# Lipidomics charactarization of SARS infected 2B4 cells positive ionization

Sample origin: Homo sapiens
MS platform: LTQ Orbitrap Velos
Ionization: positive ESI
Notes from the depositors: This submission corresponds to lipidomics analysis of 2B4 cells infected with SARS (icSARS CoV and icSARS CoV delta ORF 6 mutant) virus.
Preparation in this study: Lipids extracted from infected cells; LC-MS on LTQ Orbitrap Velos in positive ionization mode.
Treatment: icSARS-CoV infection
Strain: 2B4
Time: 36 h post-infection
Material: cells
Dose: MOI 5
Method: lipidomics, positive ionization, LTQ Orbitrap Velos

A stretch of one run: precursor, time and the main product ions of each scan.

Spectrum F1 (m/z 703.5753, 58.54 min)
184.0382:100
339.4094:3
340.2596:4
364.2449:13
365.2478:12
497.3177:5
605.5511:1
685.6328:18
686.5085:1

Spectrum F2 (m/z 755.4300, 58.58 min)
184.0975:8
339.9562:15
342.0501:13
361.3614:21
362.3491:16
363.4180:32
364.4308:17
365.3654:6
379.4014:69
380.4256:44
381.3988:45
392.3261:46
393.2737:33
394.2900:7
571.4908:11
572.5597:16
613.8969:8
614.6243:46
631.6325:10
681.5504:7
695.5220:62
696.5963:100
699.5616:27
711.5535:16
712.5913:7
736.8939:9
737.6711:55
738.4700:57

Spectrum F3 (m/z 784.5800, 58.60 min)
184.0084:100
185.0401:4
207.9642:2
337.2652:2
339.2883:2
390.2711:10
392.2628:21
393.3524:10
395.3506:3
418.3307:2
420.2763:4
421.4039:2
446.4057:14
448.3289:6
474.4584:3
483.5112:2
511.4584:2
577.4955:2
579.5854:1
599.6074:5
600.5790:2
601.6385:8
643.5735:6
724.4872:13
725.5504:51
726.4765:2
766.7444:10
767.6345:2

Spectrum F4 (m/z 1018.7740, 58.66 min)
263.1608:12
337.2722:21
420.2499:11
440.3362:15
537.6145:13
628.7443:14
676.8380:30
694.8931:13
705.6543:14
750.5469:12
787.6817:14
810.7125:14
817.7266:21
825.1894:12
835.8042:18
842.4153:17
860.6630:13
866.7087:13
882.6281:97
887.7539:23
910.2802:31
933.7224:40
959.7904:13
983.2855:44
983.9822:11
1000.1880:30
1000.9109:100
1001.7714:43

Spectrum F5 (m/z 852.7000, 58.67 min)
91.0541:1
95.0854:2
97.1011:1
105.0697:1
109.1010:1
119.0854:2
124.9995:1
133.1011:1
184.0731:100
203.1793:2
330.2786:1
425.3980:15
711.6274:10
852.6884:63

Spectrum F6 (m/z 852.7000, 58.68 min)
184.0025:4
425.4227:2
711.6702:100
712.3615:4
792.6865:2
793.6865:1

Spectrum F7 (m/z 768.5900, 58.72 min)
184.0131:32
341.3094:1
495.5436:2
509.5153:1
523.5092:2
585.5851:1
627.5745:100
628.5890:2
709.5807:21
725.5289:3

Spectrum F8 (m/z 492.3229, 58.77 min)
380.2638:2
418.3560:1
419.3043:3
435.5271:3
436.2630:14
436.8657:1
456.5234:1
474.4677:12
475.3396:100
476.1198:2
483.7523:5

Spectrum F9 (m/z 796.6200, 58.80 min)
184.0189:100
184.9884:5
264.2260:8
265.2172:5
459.2788:7
497.3747:5
509.5135:2
523.4970:22
524.5195:2
525.4860:3
537.5014:9
549.5242:46
551.5210:16
613.6130:4
614.6772:5
615.6844:24
616.6639:14
617.6520:5
633.6951:8
634.6766:24
655.5999:39
736.6257:6
737.5970:58
740.6926:3
753.5742:4
763.5311:7
778.6933:3
779.5616:6

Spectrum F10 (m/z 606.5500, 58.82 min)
135.0814:5
137.0472:4
149.0882:4
151.0771:4
163.1176:3
165.1142:3
247.1756:13
248.1938:5
249.2065:5
264.2391:3
265.2070:63
266.2275:56
267.2180:26
268.2422:11
284.2433:12
321.2751:13
322.2478:6
323.3030:3
340.3324:20
341.3090:5
531.6222:7
532.5473:8
549.6059:3
550.4807:3
587.5872:6
588.6542:100
589.5920:6
598.0046:3

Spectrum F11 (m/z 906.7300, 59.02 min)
184.0180:100
184.9782:3
286.9778:2
554.5903:3
577.6552:2
592.5994:14
593.3923:2
605.7916:5
606.5823:3
607.6830:5
623.8307:2
626.7344:2
646.6730:6
655.0518:3
698.9451:2
723.6834:9
765.9320:3
770.6306:7
775.8172:2
789.7410:3
819.4172:4
821.7092:4
824.8295:9
838.7435:3
847.6868:10
871.8457:2
888.7892:7
889.7422:8

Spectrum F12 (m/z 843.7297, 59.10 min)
184.0197:100
185.0048:2
459.3214:2
505.3012:4
658.6279:1
702.7156:8
782.6792:1
783.6702:12
784.6426:4
785.6497:2
824.9378:1
825.7998:13
826.5717:1

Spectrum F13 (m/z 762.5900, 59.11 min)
184.0256:100
184.9991:25
186.0320:8
378.2855:2
577.5638:36
621.6272:2

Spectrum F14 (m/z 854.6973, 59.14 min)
184.0262:100
184.9845:4
504.3367:2
566.5875:2
580.6228:1
588.5491:1
590.5073:1
592.6182:1
655.6555:4
669.6330:1
671.7451:2
711.7354:2
712.7297:5
713.7109:68
714.7032:2
767.4590:1
794.6689:14
795.6854:11
796.6545:15
836.1889:1
836.8468:1
837.6013:1

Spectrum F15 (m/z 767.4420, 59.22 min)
183.9943:59
185.0720:6
279.2820:1
291.3447:2
339.9526:16
375.4498:39
393.3925:100
406.2838:1
407.3655:1
467.5717:2
496.5682:2
526.3587:4
527.3921:3
605.6507:3
620.7108:2
625.6099:7
626.5610:68
627.6826:5
642.6895:6
643.7255:4
685.4846:2
707.5359:24
708.5381:16
711.6232:11
723.5909:3
724.6003:3
749.5630:12
750.5023:31

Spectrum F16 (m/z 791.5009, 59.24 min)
184.0252:43
184.9975:7
186.0048:3
321.9537:10
333.3255:1
417.4283:29
435.4486:56
605.6219:11
606.6054:100
607.5614:2
649.6784:4
650.5818:7
667.7357:1
731.6129:4
732.6121:2
747.5925:2
761.5501:1
772.8401:2
773.7295:3
774.5181:10

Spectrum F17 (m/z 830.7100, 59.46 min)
184.0013:100
184.9756:12
185.9643:1
631.5894:2
645.6165:2
647.6657:2
650.7702:1
668.6861:73
669.3269:3
687.9464:1
689.6818:21
771.5574:9
772.5887:2
787.6378:2
811.7445:5
812.7433:17
813.6504:1

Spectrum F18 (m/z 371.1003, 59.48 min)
91.0574:14
111.0440:2
129.0546:1
149.0447:2
266.9984:6
268.9781:10
281.0501:2
285.0093:100
299.0620:5
328.0775:1
339.0378:3
355.0697:38

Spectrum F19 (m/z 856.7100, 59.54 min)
184.0144:100
185.0015:6
592.5507:3
673.7054:2
694.7844:4
714.8058:5
715.7038:15
769.5941:5
770.5222:2
791.7075:3
796.6527:28
797.6298:21
798.5266:2
813.6265:1
821.7731:2
838.0154:1
838.7888:6

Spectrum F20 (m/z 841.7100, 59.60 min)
104.1067:1
124.9990:1
146.9816:49
147.9846:3
148.9850:2
184.0731:85
185.0770:3
236.0299:2
265.2721:1
292.2993:2
293.3015:2
294.3028:1
634.6453:1
635.6531:9
636.6560:7
656.6306:17
657.6341:100
658.6376:78
780.6268:3
781.6265:35
782.6295:31
841.7005:2

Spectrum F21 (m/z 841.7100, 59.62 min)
184.0180:11
656.6364:9
657.6891:3
658.6923:2
659.7322:2
660.7090:4
661.7318:3
678.7523:2
679.7344:2
780.7846:8
781.7283:100
782.6992:49
783.7885:3
823.7753:4

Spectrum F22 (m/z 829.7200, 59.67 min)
184.0157:100
184.9092:6
630.6859:1
687.8272:2
688.7126:24
771.5797:1
811.7453:22

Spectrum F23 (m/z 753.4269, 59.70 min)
295.2458:2
339.9967:17
361.3307:59
362.2498:24
364.1617:17
365.2430:10
379.3541:100
389.3274:5
390.3348:8
391.3525:4
392.2947:99
393.2838:84
394.2543:2
414.2468:2
415.4498:2
493.5121:2
612.6440:15
628.6772:3
629.6843:4
641.6019:2
694.6222:4
696.6868:4
697.5756:18
709.5694:10
710.6795:7
734.7613:6
735.7006:50
736.4982:28

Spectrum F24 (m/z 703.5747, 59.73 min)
184.0326:100
339.3547:4
340.2656:4
364.2438:16
365.2551:15
605.5975:2
685.5767:20
686.5070:2

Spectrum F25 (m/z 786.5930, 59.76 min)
184.0461:72
294.3188:3
339.2926:7
364.2776:6
367.3220:3
390.2827:3
392.3122:100
395.3717:35
397.4729:1
420.3427:16
423.4254:3
448.3509:41
449.0238:2
474.3997:8
476.4812:1
504.3679:1
522.4919:1
601.6829:2
645.6733:3
768.6962:22

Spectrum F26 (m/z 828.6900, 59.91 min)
184.0270:100
185.0535:1
480.4833:1
504.4174:2
560.4414:2
564.5413:1
573.5941:1
575.4116:2
576.4412:1
588.4609:2
628.6401:2
629.6794:17
643.6693:3
645.6621:2
648.7601:1
665.6147:1
666.7118:8
687.6860:78
688.8134:1
768.8930:3
769.6322:4
770.6069:1
810.8028:6
811.6199:2

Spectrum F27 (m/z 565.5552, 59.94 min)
113.1384:9
123.1326:4
127.1482:12
137.1580:4
141.1292:18
151.0998:6
155.0967:22
165.1812:4
169.1776:25
183.1433:27
197.1564:24
211.1562:7
221.2115:3
239.1904:19
253.2263:49
257.2581:5
267.2849:3
281.3138:15
282.2187:3
291.2817:34
297.2496:35
299.3286:3
309.2666:100
310.1564:3
337.3406:3
341.3341:4
547.5860:10
548.6010:6

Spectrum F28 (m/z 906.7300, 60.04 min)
184.0078:100
184.9765:4
186.0315:3
267.0357:4
281.0011:11
283.0855:5
287.0466:3
341.0138:22
355.0938:38
359.0744:2
429.0756:96
577.3023:3
592.5555:4
605.6454:3
606.7010:2
620.5930:6
633.7975:3
646.5551:5
651.0212:4
723.7018:7
765.7182:11
770.6441:6
819.5466:3
824.7747:3
846.6871:4
847.7610:7
888.6384:5
889.4373:15

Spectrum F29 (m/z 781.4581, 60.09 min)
183.9915:2
305.3320:1
307.3408:1
340.0259:14
389.4600:39
392.2696:2
393.3338:1
407.4153:100
420.3692:2
656.7243:19
657.7460:9
721.5898:3
722.6243:2
725.7576:1
737.6769:1
762.8159:1
763.8580:5
764.5029:20

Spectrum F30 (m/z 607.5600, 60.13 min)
137.0654:7
151.0723:5
153.1220:2
165.1057:4
167.1329:2
179.1617:3
193.1474:2
239.2374:6
247.2933:2
248.1879:1
249.2007:13
265.2002:9
266.2387:10
267.2167:66
268.2190:4
285.2277:2
295.2947:4
321.2402:2
322.2536:2
323.2874:4
325.3544:3
341.3519:2
495.2761:13
532.5727:2
551.3395:100
552.0276:5
588.6785:4
589.6743:7

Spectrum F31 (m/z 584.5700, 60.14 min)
194.0838:4
244.1694:16
290.9761:4
298.3100:63
299.2721:4
299.3130:100
300.3161:53
311.2935:33
312.2973:78
313.2998:53
316.3326:4
325.8347:4
426.8329:4
441.3196:6
502.5956:5
508.0507:4

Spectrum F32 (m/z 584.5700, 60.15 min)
244.1793:13
272.3162:2
273.3412:5
298.3060:62
299.3259:100
300.3257:33
311.3163:55
312.3160:89
313.3128:42
314.2685:5
316.3736:2
340.3023:3
524.6140:2
548.7899:5
566.5991:19
567.5229:20
575.8727:2

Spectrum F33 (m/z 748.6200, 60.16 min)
184.0006:100
184.9742:9
186.0325:3
364.2545:41
385.2422:17
390.2658:3
510.4800:1
563.5335:4
605.6592:2
606.5604:2
607.5991:15
650.6432:1
705.4453:2
730.5495:8
731.6495:2

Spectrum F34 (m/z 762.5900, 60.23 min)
184.0193:100
185.0097:23
186.0379:8
378.2722:1
577.5527:29
621.7266:5
744.5262:2

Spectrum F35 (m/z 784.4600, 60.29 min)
184.0304:78
185.0269:4
207.9019:3
339.8832:5
341.1147:4
342.0089:12
342.9753:3
389.4014:10
390.4072:36
392.4244:14
407.4125:28
408.4271:94
409.4385:25
410.4382:27
446.4298:2
577.6669:3
599.5901:7
600.6259:16
601.5958:6
643.7797:3
723.5883:9
724.5599:100
725.5429:42
740.7849:3
741.6230:4
765.6329:3
766.5980:8
767.4684:34

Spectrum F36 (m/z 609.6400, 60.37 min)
95.0855:3
97.1011:5
98.1044:1
109.1010:2
111.1167:3
123.1164:2
125.1325:1
268.2996:100
269.3030:65
286.3099:15
287.3134:10
340.3570:28
341.3600:26
590.6218:9
591.6256:67

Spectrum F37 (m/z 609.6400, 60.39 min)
268.3001:32
269.2881:16
286.3003:8
287.3219:4
340.3677:5
341.3635:3
590.7294:38
591.6791:100
592.9092:2
609.6331:1

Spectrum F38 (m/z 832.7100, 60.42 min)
184.0386:100
185.0333:22
186.0061:4
355.1118:1
448.2859:1
535.5765:1
561.6605:2
575.6106:1
593.6118:1
633.6509:2
647.7001:3
649.7579:1
669.7832:1
670.7408:3
689.7131:4
690.7327:7
691.7155:63
706.5923:2
745.5750:3
746.6202:1
773.5845:7
774.4696:2
814.8347:3
815.6829:1

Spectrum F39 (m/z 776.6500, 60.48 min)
184.0234:100
185.0092:7
186.0414:2
385.2637:16
387.2737:4
390.2742:9
391.2869:1
392.2886:39
533.4950:1
538.5490:1
577.5808:7
591.5809:34
635.6369:7
652.6505:2
733.5906:2
758.5908:9
759.4924:2

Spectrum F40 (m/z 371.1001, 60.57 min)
91.0573:16
111.0442:3
129.0544:2
149.0446:3
167.0557:1
266.9981:4
268.9780:7
281.0504:2
285.0091:100
299.0605:5
339.0392:2
355.0695:36

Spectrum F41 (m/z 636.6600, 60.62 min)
95.0855:4
97.1012:4
98.1043:1
109.1012:3
111.1171:2
123.1171:2
264.2675:1
265.2719:2
266.2843:98
267.2875:100
268.2904:22
269.3031:3
284.2950:13
285.2981:13
286.3011:2
368.3883:22
369.3918:41
370.3950:15
617.6422:33
618.6458:45
636.6582:7

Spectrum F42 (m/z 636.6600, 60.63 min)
265.2698:1
266.2883:26
267.2845:25
268.2840:5
284.2810:5
285.2981:5
286.3093:1
368.4233:3
369.4013:5
370.4141:2
616.8967:2
617.7457:100
618.7127:72
619.8688:2

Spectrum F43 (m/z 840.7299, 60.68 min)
95.0849:4
109.1006:4
119.0864:3
122.0979:3
135.0576:2
146.9817:36
148.9928:3
184.0731:100
236.0291:8
239.1749:3
292.2990:27
293.3031:20
294.3056:7
300.0910:3
306.0684:3
449.7264:3
635.6535:7
655.5625:11
656.6299:36
657.6340:98
684.9690:3
738.1761:3
775.5335:7
780.6199:8
781.6261:36

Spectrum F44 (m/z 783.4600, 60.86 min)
184.0201:29
291.3159:2
341.0851:5
342.0475:3
389.4352:16
390.3931:7
391.4675:12
392.4693:3
407.3954:31
408.4622:17
409.4842:30
445.3660:4
510.5486:3
523.4596:3
537.5332:2
538.7967:2
599.5667:22
600.6476:17
602.6627:2
629.1536:3
642.7072:3
658.7173:6
723.5238:93
724.5455:100
739.6240:5
740.6289:4
764.7768:3
766.2856:22

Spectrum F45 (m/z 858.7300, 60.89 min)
183.9874:68
184.9813:12
186.0070:2
282.9948:2
593.4839:2
673.5720:2
678.7805:2
696.7269:100
717.7344:4
771.5658:2
799.5677:1
840.8106:3

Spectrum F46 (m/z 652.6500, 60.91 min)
144.9651:1
159.0188:1
161.0745:1
199.1646:1
213.0771:2
267.2403:3
268.2666:1
269.2090:1
284.3125:3
285.3124:2
311.2974:1
312.2681:2
341.3401:6
342.3837:2
367.2368:1
368.4389:1
369.3693:3
370.3733:1
384.3511:3
385.3895:3
596.3174:2
597.5645:2
616.6896:2
633.7394:7
634.6855:100
635.5636:8
636.4408:2
652.6558:31

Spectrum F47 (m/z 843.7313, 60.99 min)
184.0237:100
185.1185:1
236.0840:1
459.2369:9
487.3085:2
505.2615:13
506.2838:3
587.6131:1
658.7156:4
680.7870:3
681.8258:3
697.7977:2
698.7230:1
702.7947:2
719.6990:11
720.7854:4
729.6064:1
783.6492:4
784.6735:3
785.6182:3
825.7430:31
826.6183:3

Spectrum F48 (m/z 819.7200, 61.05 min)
183.9951:100
184.9901:24
185.9952:7
236.0097:2
459.2941:2
463.1894:16
464.2605:1
481.3162:2
547.5428:2
548.4850:6
633.6573:2
634.6314:22
635.5674:1
640.7254:1
673.7020:13
674.6472:4
677.6410:2
678.7037:7
695.6907:18
696.7637:6
704.5169:2
733.5956:2
759.6313:1
760.6375:6
761.5565:2
800.7280:3
801.7438:14
802.7215:3

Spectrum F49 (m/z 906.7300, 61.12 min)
184.0063:100
184.9492:2
311.2899:2
358.3643:2
563.5461:2
577.9290:2
594.6293:6
605.5797:2
607.7404:4
620.4342:2
622.2445:2
633.6314:2
646.5894:6
650.7253:2
651.6624:2
663.8846:2
664.7564:2
723.7981:5
732.1340:2
761.7682:4
765.7902:25
770.7571:7
819.7057:4
821.7319:4
824.7232:3
847.7968:14
888.9429:5
889.7769:4

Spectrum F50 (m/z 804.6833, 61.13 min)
184.0256:100
184.9183:7
420.3143:2
533.5266:1
566.6216:2
605.6206:31
619.6270:4
621.5798:2
663.7219:24
745.5520:4
786.6614:3

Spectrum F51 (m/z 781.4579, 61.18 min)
184.0094:5
291.2979:1
293.3488:1
305.3133:1
339.9794:15
389.3979:44
390.3461:2
392.3073:4
393.4071:3
407.3988:100
408.2317:1
420.4163:3
421.3979:2
509.4984:2
597.5120:1
640.6057:2
656.6832:13
657.7560:6
721.5347:11
722.5190:4
725.5875:1
737.6535:2
762.8141:3
763.8914:8
764.5016:19
